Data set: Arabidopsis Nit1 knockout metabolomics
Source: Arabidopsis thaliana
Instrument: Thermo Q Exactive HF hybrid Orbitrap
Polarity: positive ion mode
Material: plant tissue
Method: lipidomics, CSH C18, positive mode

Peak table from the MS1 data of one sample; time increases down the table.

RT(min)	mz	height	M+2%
5.33	279.1527	5.2e5	-
5.33	583.4158	5.1e5	-
5.33	765.6181	4.7e5	-
5.33	797.5191	4.6e5	-
5.33	191.0705	4.2e5	-
5.33	194.1213	3.6e5	-
5.33	185.8873	3.2e5	-
5.33	738.5076	2.8e5	-
5.33	601.4253	2.8e5	-
5.33	335.2588	2.7e5	-
5.33	611.4652	1.6e6	-
5.33	751.5335	1.3e6	-
5.33	911.4890	7.5e5	50
5.33	209.0811	6.3e5	-
5.33	436.3426	6.3e5	-
5.33	933.5739	4.6e5	-
5.33	605.5159	4.1e5	-
5.33	867.5432	3.4e5	-
5.33	634.5412	3.1e5	-
5.33	371.2412	2.7e5	-
5.33	852.6120	2.7e5	-
5.34	551.4260	5.8e5	-
5.34	605.5506	4.8e5	-
5.34	820.5839	4.4e5	-
5.34	569.4355	4.2e5	-
5.34	805.6110	3.4e5	-
5.34	688.4924	3.2e5	-
5.34	866.5892	3.2e5	-
5.35	324.2173	2.6e6	-
5.35	786.5041	1.0e6	-
5.35	903.5650	9.1e5	-
5.35	769.4896	7.2e5	-
5.35	812.5808	4.3e5	-
5.35	783.5736	3.3e5	-
5.36	445.3683	7.2e5	-
5.36	406.7943	5.3e5	-
5.36	367.2677	3.5e5	-
5.36	279.1415	3.2e5	-
5.36	214.1475	3.2e5	-
5.37	180.1597	2.7e5	-
